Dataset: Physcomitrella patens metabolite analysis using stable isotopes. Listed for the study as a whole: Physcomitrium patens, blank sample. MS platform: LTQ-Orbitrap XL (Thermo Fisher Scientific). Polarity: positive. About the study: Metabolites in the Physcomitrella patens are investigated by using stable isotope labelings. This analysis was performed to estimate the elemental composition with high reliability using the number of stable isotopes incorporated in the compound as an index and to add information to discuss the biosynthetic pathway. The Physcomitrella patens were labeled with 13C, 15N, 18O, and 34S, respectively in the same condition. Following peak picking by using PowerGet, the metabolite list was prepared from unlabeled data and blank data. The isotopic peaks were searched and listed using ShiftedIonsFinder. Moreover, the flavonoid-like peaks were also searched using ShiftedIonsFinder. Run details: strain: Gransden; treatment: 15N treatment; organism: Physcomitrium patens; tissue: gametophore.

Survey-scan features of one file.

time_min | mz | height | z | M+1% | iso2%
0.17 | 182.985 | 2.2e5 | - | - | -
0.21 | 158.961 | 2.3e5 | - | - | -
0.89 | 186.956 | 2.6e5 | - | - | -
0.89 | 182.985 | 2.1e5 | - | - | -
0.89 | 171.149 | 1.7e5 | - | - | -
0.89 | 195.088 | 1.4e5 | - | - | -
1.02 | 186.956 | 2.0e5 | - | - | -
1.19 | 158.003 | 2.8e5 | - | - | -
1.23 | 158.961 | 2.3e5 | - | - | -
1.70 | 158.961 | 1.9e5 | - | - | -
1.87 | 171.149 | 1.5e5 | - | - | -
1.92 | 158.003 | 2.6e5 | - | - | -
2.17 | 171.149 | 1.5e5 | - | - | -
2.21 | 182.985 | 1.7e5 | - | - | -
2.56 | 158.003 | 2.4e5 | - | - | -
2.86 | 195.088 | 1.5e5 | - | - | -
3.03 | 171.149 | 1.5e5 | - | - | -
3.58 | 158.003 | 1.5e5 | - | - | -
3.71 | 182.985 | 1.5e5 | - | - | -
3.92 | 171.149 | 1.4e5 | - | - | -
4.05 | 232.980 | 1.8e5 | - | - | -
4.64 | 128.019 | 8.7e5 | - | - | -
4.67 | 149.953 | 5.8e5 | - | - | -
4.72 | 169.046 | 8.7e5 | - | - | -
4.72 | 192.976 | 7.6e5 | - | - | -
4.72 | 197.041 | 7.4e5 | - | - | -
4.72 | 132.998 | 5.4e5 | 1 | 16 | 18
4.72 | 114.988 | 3.1e5 | - | - | -
4.74 | 268.948 | 2.1e5 | - | - | -
4.74 | 240.917 | 2.0e5 | 1 | 15 | 70
4.74 | 192.062 | 1.7e5 | - | - | -
4.74 | 382.928 | 1.6e5 | - | - | -
4.74 | 305.960 | 1.4e5 | - | - | -
4.77 | 200.973 | 4.8e5 | 1 | 25 | 26
4.77 | 423.955 | 4.4e5 | 1 | 46 | 57
4.77 | 308.955 | 4.3e5 | 1 | 16 | 6
4.77 | 105.003 | 3.8e5 | 1 | 13 | 15
4.77 | 309.974 | 3.4e5 | - | - | -
4.77 | 157.015 | 3.1e5 | 1 | 13 | -
4.77 | 129.020 | 2.9e5 | 1 | 10 | -
4.77 | 337.969 | 2.2e5 | 2 | 21 | -
4.77 | 170.041 | 1.8e5 | - | - | -
4.77 | 187.082 | 1.7e5 | 1 | 9 | -
4.77 | 310.975 | 1.4e5 | - | - | -
4.77 | 311.972 | 1.4e5 | 1 | 26 | 22
4.79 | 304.960 | 1.1e6 | 1 | 8 | 68
4.79 | 111.010 | 9.8e5 | 1 | 8 | 4
4.79 | 267.929 | 6.1e5 | 1 | 14 | -
4.79 | 153.948 | 5.6e5 | - | - | -
4.79 | 235.180 | 3.7e5 | - | - | -
4.79 | 218.984 | 3.3e5 | - | - | -
4.79 | 174.025 | 2.0e5 | 1 | 13 | 22
4.79 | 349.919 | 1.9e5 | 1 | 24 | 69
4.82 | 169.046 | 9.3e5 | 1 | 13 | 15
4.82 | 281.944 | 3.2e5 | 1 | 12 | 66
4.82 | 123.040 | 2.0e5 | 1 | 14 | -
4.82 | 170.066 | 1.6e5 | - | - | -
4.85 | 151.039 | 1.9e5 | - | - | -
4.87 | 111.011 | 7.8e5 | 1 | 10 | -
4.87 | 247.157 | 2.8e5 | 1 | 14 | -
4.87 | 244.166 | 1.9e5 | 1 | 12 | 39
4.99 | 194.975 | 7.3e5 | 1 | 5 | 3
4.99 | 153.948 | 7.0e5 | 1 | 4 | -
5.02 | 126.937 | 1.9e5 | - | - | -
5.02 | 152.951 | 1.5e5 | - | - | -
5.07 | 182.985 | 1.8e5 | 1 | 7 | 27
5.07 | 141.959 | 1.8e5 | - | - | -
5.17 | 147.113 | 6.0e5 | 1 | 7 | 3
5.17 | 131.083 | 2.5e5 | 1 | 6 | 7
5.17 | 148.110 | 2.3e5 | 1 | 8 | 66
5.23 | 165.071 | 8.8e5 | 1 | 7 | 5
5.27 | 159.068 | 1.8e5 | - | - | -
5.30 | 174.886 | 7.0e5 | - | - | -
5.30 | 214.840 | 4.7e5 | - | - | -
5.30 | 470.683 | 3.6e5 | - | - | -
5.30 | 554.644 | 3.0e5 | - | - | -
5.30 | 196.868 | 2.6e5 | - | - | -
5.30 | 280.830 | 2.0e5 | - | - | -
5.30 | 472.681 | 1.8e5 | - | - | -
5.30 | 556.642 | 1.7e5 | - | - | -
5.33 | 380.765 | 9.9e5 | - | - | -
5.33 | 124.923 | 7.5e5 | - | - | -
5.33 | 464.727 | 7.1e5 | - | - | -
5.33 | 548.688 | 5.8e5 | 1 | 12 | 51
5.33 | 382.763 | 3.4e5 | - | - | -
5.33 | 298.802 | 3.2e5 | - | - | -
5.33 | 203.027 | 3.1e5 | 1 | 8 | 8
5.33 | 466.725 | 2.8e5 | - | - | -
5.33 | 448.753 | 2.2e5 | - | - | -
5.33 | 364.791 | 2.1e5 | - | - | -
5.33 | 638.606 | 1.8e5 | - | - | -
5.33 | 722.567 | 1.6e5 | - | - | -
5.33 | 806.529 | 1.6e5 | - | - | -
5.33 | 616.675 | 1.6e5 | - | - | -
5.33 | 532.714 | 1.6e5 | - | - | -
5.36 | 632.650 | 4.1e5 | 1 | 10 | 57
5.36 | 716.611 | 3.4e5 | 1 | 16 | 81
5.36 | 141.008 | 2.6e5 | - | - | -
5.36 | 800.572 | 2.5e5 | - | - | -
5.36 | 884.534 | 2.2e5 | - | - | -
